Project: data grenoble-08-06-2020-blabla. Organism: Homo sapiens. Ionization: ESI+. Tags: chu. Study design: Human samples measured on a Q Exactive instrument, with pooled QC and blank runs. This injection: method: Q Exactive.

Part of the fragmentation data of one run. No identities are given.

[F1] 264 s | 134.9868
mass|height
97.0080|100.00
125.0025|28.20
78.9975|12.72
55.9351|7.11
106.9922|6.37
72.9378|3.04
90.9480|2.69
125.9611|2.68
60.9872|2.48

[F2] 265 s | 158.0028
mass|height
125.0025|100.00
97.0079|35.35
106.9921|21.86
78.9976|10.44
55.9352|6.79
128.9509|3.46
112.0761|3.34
146.9611|3.32
53.0394|3.12
111.9685|2.76
153.9558|2.48
70.9424|2.23
95.0494|2.14

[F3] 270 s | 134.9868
mass|height
97.0079|100.00
125.0025|28.15
78.9975|12.46
55.9351|7.13
106.9921|5.80
72.9377|3.92
90.9480|3.28
60.9871|2.81
125.9610|2.58

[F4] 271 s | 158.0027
mass|height
125.0025|100.00
97.0079|41.02
106.9921|23.06
78.9975|10.42
55.9352|6.60
146.9616|4.19
112.0760|4.10
128.9509|3.72
111.9685|3.24
53.0393|3.07
129.9787|2.65
153.9558|2.62
158.0027|2.39
95.0494|2.29
125.9610|2.25
72.9377|2.08
135.9450|2.02

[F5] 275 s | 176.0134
mass|height
125.0025|100.00
97.0079|28.12
106.9921|27.08
158.0026|20.81
176.0132|19.71
78.9975|8.31
148.0182|3.38
116.0707|2.36
85.0287|2.11

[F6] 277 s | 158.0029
mass|height
125.0026|100.00
97.0080|37.18
106.9922|33.33
78.9976|15.19

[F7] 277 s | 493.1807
mass|height
120.0808|100.00
166.0861|75.98
152.0704|11.65
493.1805|8.06
103.0547|4.32
149.0597|2.97
131.0490|2.64

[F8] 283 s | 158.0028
mass|height
125.0026|100.00
97.0080|39.14
106.9922|33.47
78.9976|16.08
148.0181|2.19
112.1123|2.18

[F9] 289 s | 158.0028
mass|height
125.0026|100.00
97.0080|37.43
106.9922|32.81
78.9976|15.45
70.0658|3.40
112.0756|2.55
148.0185|2.37

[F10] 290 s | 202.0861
mass|height
184.0755|100.00
202.0859|70.65
156.0806|36.25

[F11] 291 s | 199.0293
mass|height
125.0025|100.00
106.9921|40.31
158.0026|39.38
176.0131|35.01
97.0079|22.19
74.0970|17.54
78.9975|8.44
100.0761|4.45
148.0181|3.43
140.1068|2.88
146.9612|2.80
128.9505|2.46
55.0549|2.29

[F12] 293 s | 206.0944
mass|height
189.0738|100.00
147.0633|57.18
146.0597|16.30
119.0686|13.71
145.0841|12.38
160.0950|7.81
118.0655|7.25
171.0631|5.07
133.0840|4.06
188.0706|3.32
132.0808|2.02

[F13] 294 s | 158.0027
mass|height
125.0025|100.00
97.0080|37.45
106.9922|32.25
78.9976|15.76
140.1069|4.24
112.1121|3.78
130.0651|3.70
148.0182|3.69
95.0858|2.70
84.0449|2.32
123.0805|2.21

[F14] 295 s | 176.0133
mass|height
125.0025|100.00
97.0080|31.96
106.9922|27.64
176.0132|21.00
158.0026|20.41
78.9975|7.86
148.0181|7.69
166.0288|5.08
72.0813|3.19
130.0652|2.73
130.0079|2.56
138.0339|2.08
120.0238|2.04

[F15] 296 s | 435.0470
mass|height
259.0145|100.00
435.0463|69.78
258.0116|63.53

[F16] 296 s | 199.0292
mass|height
125.0025|100.00
158.0026|43.92
176.0131|40.09
106.9921|38.04
97.0079|21.88
74.0970|15.97
78.9976|8.80
140.1068|6.23
100.0759|4.53
148.0184|3.71
128.9509|2.90
146.9611|2.66

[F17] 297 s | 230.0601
mass|height
189.0335|100.00
207.0440|68.16
179.0492|66.70
161.0387|35.67
97.0080|26.22
125.0025|24.30
225.0545|17.87
55.0550|14.71
148.0182|13.22
171.0229|9.14
106.9921|7.94
185.1281|7.75
126.0913|6.32
151.0543|5.98
230.0594|5.71
78.9974|5.37
130.0078|5.18
212.0495|4.60
202.0647|4.40
145.0441|2.64
143.0286|2.54
133.0440|2.04

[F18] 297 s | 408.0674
mass|height
408.0671|100.00
237.1016|71.04
280.1437|61.67
328.1106|32.23
211.0865|12.31
70.0657|8.35
360.0999|3.99
263.1161|3.26
214.0313|2.93
285.0691|2.91
243.0580|2.21
210.0786|1.68
212.0710|1.57

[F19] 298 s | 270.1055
mass|height
270.1053|100.00
253.0789|50.49
221.1068|26.10
177.0478|15.22
140.0164|12.59
182.0269|7.87
210.0374|6.98
227.0637|4.78
178.0557|2.37
154.0317|2.23
228.0500|2.17
253.1645|1.85
93.0579|1.57
95.0856|1.35
182.0438|1.25
208.0429|1.05

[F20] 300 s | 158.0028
mass|height
125.0025|100.00
97.0079|39.50
106.9922|31.96
83.0497|20.07
78.9975|16.06
55.0550|8.76
140.1069|4.12
148.0184|4.10
112.1122|3.42
112.0758|2.88
158.0029|2.52

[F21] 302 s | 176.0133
mass|height
125.0025|100.00
97.0079|31.47
106.9921|29.35
176.0132|20.07
158.0026|19.49
130.0519|14.60
148.0182|9.05
78.9975|8.47
166.0288|6.22
129.0484|2.97
130.0078|2.68
138.0339|2.11
130.0648|2.06

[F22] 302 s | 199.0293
mass|height
125.0025|100.00
158.0026|43.51
106.9922|42.60
176.0132|34.55
97.0079|21.34
74.0971|12.08
78.9975|10.79
148.0186|4.42
100.0762|3.38
128.9507|3.03

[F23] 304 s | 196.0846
mass|height
139.0699|100.00
138.0660|43.32
111.0749|11.94
110.0716|8.40
113.9642|5.91
69.0454|4.22
67.9200|3.77
172.9771|3.71
125.9641|2.77
111.0684|2.72
72.9378|2.38
131.9744|2.28

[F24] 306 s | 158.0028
mass|height
125.0025|100.00
97.0079|40.41
106.9921|36.94
78.9976|17.40
148.0182|4.93
130.0079|2.33

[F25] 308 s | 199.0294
mass|height
125.0026|100.00
106.9922|46.44
158.0026|44.95
176.0132|38.33
97.0080|20.76
78.9976|11.91
74.0970|11.77
148.0184|4.88
100.0760|3.41
128.9508|3.14
130.0075|2.43
146.9610|2.32

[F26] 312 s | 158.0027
mass|height
125.0025|100.00
97.0079|39.70
106.9921|28.56
78.9975|13.95
148.0182|5.90
130.0077|2.61
120.0235|2.07

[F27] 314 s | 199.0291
mass|height
125.0025|100.00
158.0025|47.31
106.9921|46.83
176.0131|37.45
97.0079|18.49
74.0970|11.16
78.9975|10.21
148.0181|4.74
130.0078|2.77
100.0759|2.68
146.9611|2.07
128.9505|2.03

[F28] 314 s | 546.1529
mass|height
221.1068|100.00
546.1525|77.20
322.1538|11.29
247.1225|10.60
324.1152|6.69
498.1859|6.45
370.1208|6.05
269.0737|6.03
276.1489|3.91
195.0907|3.83
84.0812|3.02
196.0750|2.46
480.1759|2.15
82.0653|2.12

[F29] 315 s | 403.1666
mass|height
403.1685|100.00
222.1102|98.49
221.1068|43.95
353.2044|14.82
248.1259|14.70
223.1136|10.42
224.1169|8.69
272.0728|4.94
355.2087|4.46
247.1219|3.08
158.1173|3.08
159.1207|2.46
70.0659|2.29

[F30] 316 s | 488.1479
mass|height
488.1473|100.00
227.0632|93.16
210.0367|39.16
226.0553|6.40
296.1210|5.06
251.0630|4.85
294.1051|4.40
253.0788|4.34
221.1073|4.24
312.1156|2.86
93.0576|2.58
239.0621|2.07

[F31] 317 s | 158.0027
mass|height
125.0025|100.00
97.0079|39.33
106.9921|30.25
78.9975|13.85
148.0181|6.46
130.0078|2.34
120.0236|2.06

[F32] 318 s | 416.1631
mass|height
416.1574|100.00
221.1068|86.04
207.0912|33.86
247.1223|26.66
222.1101|18.90
223.1136|17.82
219.0911|11.77
195.0913|7.10
243.0581|6.55
366.1795|5.73
196.0751|4.62
285.0681|4.56
368.1885|4.44
228.0476|3.20
172.0963|3.15
249.1291|2.68
271.0686|2.59
118.0862|2.42
295.0890|2.14
239.0630|2.07
248.1259|1.95
210.0364|1.93

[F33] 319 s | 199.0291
mass|height
125.0025|100.00
158.0025|50.44
106.9921|47.29
176.0131|36.23
97.0079|20.54
78.9976|10.72
74.0970|9.90
148.0182|5.25
100.0760|4.21
130.0081|3.60
128.9507|3.03
146.9611|2.50

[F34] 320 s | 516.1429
mass|height
253.0788|100.00
340.1104|47.05
221.1069|40.55
210.0368|36.69
296.1210|22.11
340.1476|21.17
279.0943|20.00
247.1224|10.54
70.0657|4.92
114.0914|4.86
227.0631|3.67

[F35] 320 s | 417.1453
mass|height
417.1486|100.00
222.1102|89.45
221.1068|39.55
248.1255|13.55
367.1837|10.65
223.1137|10.43
224.1170|5.99
369.1903|4.64
247.1229|4.10
172.0959|3.23
272.0722|2.85
208.0946|2.70
173.1002|2.13
271.0708|1.87
197.0785|1.80

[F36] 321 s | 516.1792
mass|height
253.0788|100.00
516.1851|95.02
221.1068|40.23
210.0367|26.88
340.1114|24.76
340.1491|24.17
279.0945|20.19
296.1208|14.69
247.1224|9.63
114.0901|6.05
70.0645|2.38
88.0748|2.18
85.0275|2.15
227.0625|2.01

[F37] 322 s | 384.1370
mass|height
221.1068|100.00
253.0788|97.31
384.1356|94.63
283.0894|25.49
240.0472|23.80
279.0946|18.74
225.0238|17.32
247.1226|16.39
210.0367|14.65
251.1172|13.35
336.1691|10.16
158.1172|6.98
84.0812|6.35
96.9495|3.52
269.0733|3.29
70.0658|3.27
309.1050|3.23
142.0861|2.53

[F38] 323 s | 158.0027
mass|height
125.0025|100.00
97.0079|39.60
106.9921|29.03
78.9975|14.64
148.0182|6.94
130.0078|3.25
120.0236|2.55
158.0026|2.38

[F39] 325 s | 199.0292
mass|height
125.0025|100.00
158.0026|47.90
106.9921|44.46
176.0131|37.57
97.0079|19.15
74.0970|11.38
78.9975|10.79
148.0184|5.96
130.0078|2.83
100.0761|2.55

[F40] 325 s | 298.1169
mass|height
298.1176|100.00
212.0312|33.42
255.0738|19.87
221.1070|11.83
70.0658|8.97
211.0413|6.23
229.0572|4.44
281.0899|3.86
223.1131|2.82
247.1218|1.78
254.0804|1.66
228.0651|1.65
222.1085|1.54
210.0358|1.47
211.0264|1.34
71.0693|1.00
203.0331|0.72
249.1282|0.71

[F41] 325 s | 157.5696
mass|height
125.0025|100.00
97.0079|38.43
106.9921|29.57
78.9976|12.56
148.0183|7.74
130.0079|2.86
115.9640|2.67
120.0237|2.64

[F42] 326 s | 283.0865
mass|height
191.0491|100.00
242.0597|54.30
173.0387|36.13
97.0079|26.20
260.0704|25.42
176.9971|20.41
219.0440|17.33
67.0549|14.29
237.0543|11.81
185.9973|6.85
159.0231|6.74
214.0647|6.46
78.9977|6.30
157.0440|5.83
204.0085|5.79
177.0324|5.58
151.0179|4.21
195.0077|4.02
193.0651|3.77
81.0702|3.63
201.0334|3.59
163.0539|3.54

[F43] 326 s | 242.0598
mass|height
191.0491|100.00
173.0387|32.45
97.0079|27.76
176.9972|16.19
67.0549|15.94
219.0440|11.36
177.0334|7.20
78.9975|7.15
214.0651|6.76
237.0545|5.59
242.0600|4.74
195.0074|4.73
151.0178|4.71
123.0233|4.64
159.0229|4.53
163.0540|4.53
157.0432|3.91
204.0080|3.82
201.0333|3.70
175.0543|3.65
125.0024|3.01
185.9978|3.01

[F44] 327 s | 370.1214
mass|height
370.1207|100.00
221.1068|90.87
322.1540|22.14
84.0812|10.33
247.1218|8.67
207.0915|5.39
219.0911|4.14
196.0746|4.05
147.1162|4.02
81.0702|3.86
253.0787|3.34
269.0736|2.95
210.0367|2.87
95.0861|2.51
324.1148|2.37
69.0704|2.35
109.1015|2.34
278.1274|2.33
195.0906|2.24
228.0472|2.18
198.0369|2.14
82.0654|2.13

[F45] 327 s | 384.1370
mass|height
221.1068|100.00
384.1344|62.21
253.0787|17.99
336.1693|13.06
247.1225|11.10
279.0941|3.86
142.0860|3.41
269.0742|3.34
210.0370|2.97
196.0758|2.73

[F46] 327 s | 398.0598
mass|height
398.0583|100.00
318.1025|76.22
212.0313|27.05
210.0362|11.34
211.0394|10.81
298.1170|4.50
96.9479|4.34
312.2156|3.20
255.0744|3.15
198.0439|2.79
253.0775|2.69
229.0599|2.66
221.1073|2.55
81.9557|2.32
318.0727|2.16

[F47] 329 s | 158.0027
mass|height
125.0025|100.00
97.0079|37.67
106.9921|27.20
78.9975|13.96
148.0181|7.69
120.0235|2.71
130.0078|2.62
158.0027|2.31

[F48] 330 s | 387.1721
mass|height
387.1733|100.00
256.0774|52.25
222.1101|29.17
255.0734|21.45
282.0934|14.28
221.1068|12.72
248.1258|8.83
254.0828|7.76
212.0312|5.39
213.0346|5.17
158.1170|4.39
281.0902|3.53
223.1143|3.37
159.1210|3.09
253.0799|2.68
247.1218|1.97
70.0656|1.87
224.1170|1.66
280.0967|1.63
96.9498|1.24

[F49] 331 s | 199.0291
mass|height
125.0025|100.00
158.0026|50.39
106.9921|49.00
176.0131|36.55
97.0079|20.39
78.9975|11.76
74.0970|9.19
148.0180|6.45
130.0075|3.87
100.0759|2.59
128.9508|2.48

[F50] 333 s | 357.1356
mass|height
256.0775|100.00
213.0355|73.02
222.1102|70.74
212.0308|35.20
255.0736|28.59
84.0812|24.23
221.1067|21.56
282.0930|21.32
248.1257|14.78
211.0409|11.93
254.0817|10.07
85.0847|10.00
224.1172|5.17
223.1140|4.96
56.0502|4.68
210.0365|4.44
281.0922|3.28
247.1216|2.32
280.0967|2.15

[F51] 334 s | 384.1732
mass|height
384.1734|100.00
253.0788|94.82
221.1067|51.03
279.0942|21.66
210.0364|14.10
247.1234|9.83
158.1178|7.93
70.0658|2.45
96.9491|2.19

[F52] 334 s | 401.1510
mass|height
401.1534|100.00
256.0777|48.02
222.1103|38.55
255.0733|20.09
221.1071|16.02
282.0927|13.85
254.0820|10.55
248.1253|8.65
213.0356|8.39
211.0391|4.74
172.0961|4.51
253.0781|4.31
212.0310|4.13
223.1121|3.81
280.0958|3.35
281.0915|3.28
173.0997|3.09
210.0354|2.60
222.0900|2.49
224.1146|1.68
247.1220|1.54
168.0295|1.34

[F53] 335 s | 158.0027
mass|height
125.0025|100.00
97.0079|39.82
106.9921|29.79
78.9975|14.40
148.0181|7.37
120.0237|3.23
130.0077|2.90
130.0652|2.47

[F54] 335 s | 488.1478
mass|height
312.1157|100.00
488.1474|81.10
210.0368|52.39
221.1069|21.94
227.0632|16.56
470.1378|16.38
253.0788|14.72
279.0942|13.04
247.1222|10.71
452.1262|7.12
264.1481|5.87
73.0290|5.38
354.1259|4.02
85.0291|3.70
294.1048|3.56
226.0552|2.97
251.0630|2.76
219.0917|2.35
195.0914|2.35
113.0235|2.03

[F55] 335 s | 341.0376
mass|height
276.9950|100.00
215.0490|97.90
238.0649|58.89
197.0384|57.03
148.0182|55.66
185.0385|51.42
318.0213|40.92
300.0111|36.40
169.0437|32.62
295.0054|31.86
213.0332|29.93
249.0003|18.19
130.0077|14.88
187.0548|12.84
183.0227|10.91
135.0383|10.77
258.9849|8.10
203.0490|6.88
170.0151|6.73
97.0079|4.93
230.9900|4.57
267.0110|4.40

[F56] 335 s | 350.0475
mass|height
199.0273|100.00
286.0048|65.92
280.9996|52.73
304.0156|51.81
262.9890|46.97
181.0167|43.46
217.0382|19.21
56.9655|16.72
184.0038|13.76
165.9934|13.13
309.0198|11.21
308.9673|10.00
327.0313|8.89
163.0066|8.58
201.0431|7.66
267.9950|7.42
183.0320|7.41
222.0430|6.56
244.9785|5.95
202.0139|3.56
297.2406|2.74
265.8812|2.11

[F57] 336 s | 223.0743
mass|height
96.9506|100.00
200.9722|92.39
177.9561|58.20
83.0496|51.64
93.0699|43.86
107.0858|41.04
86.9979|34.22

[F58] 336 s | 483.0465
mass|height
275.0852|100.00
460.0301|71.78
339.0471|59.38
185.0384|37.67
442.0189|34.96
261.0694|34.59
245.0750|33.64
260.0618|26.54
380.0729|25.20
273.0692|23.61
263.0851|22.18
195.0801|20.43
419.0033|19.25
478.0394|18.54
122.0965|17.58
362.0620|16.76
257.0747|14.78
437.0123|14.77
272.0164|14.38
303.0261|13.75
248.0624|12.19
231.9977|10.44

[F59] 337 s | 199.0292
mass|height
125.0025|100.00
158.0026|46.97
106.9922|40.53
176.0132|37.72
97.0080|20.30
74.0970|12.94
78.9976|9.42
148.0183|7.10
130.0078|3.82
100.0759|3.46

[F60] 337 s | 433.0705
mass|height
228.0295|100.00
131.0466|60.06
211.0035|56.10
256.9972|10.55
96.9455|9.53
96.9518|8.82
228.0512|7.46
71.0861|5.99
229.0135|5.73
252.0298|5.59
319.6639|4.78
161.9086|4.32
61.9428|3.97

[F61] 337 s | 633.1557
mass|height
223.0741|100.00
206.0479|24.38
428.1150|11.77
411.0869|5.28
69.0069|2.44

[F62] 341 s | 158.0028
mass|height
125.0025|100.00
97.0079|41.14
106.9921|28.44
78.9975|14.55
148.0182|9.28
130.0079|3.21
120.0235|3.01

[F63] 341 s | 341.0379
mass|height
276.9951|100.00
215.0491|96.48
238.0649|61.62
148.0182|57.42
197.0385|53.37
185.0385|49.39
318.0212|44.75
300.0104|36.25
213.0335|35.45
295.0058|31.27
169.0439|30.05
249.0007|20.84
130.0082|20.12
187.0544|15.78
258.9836|12.48
293.1465|10.46
135.0385|8.86
183.0227|8.18
222.1097|8.17
265.1523|7.31
203.0490|6.00
221.1060|5.62
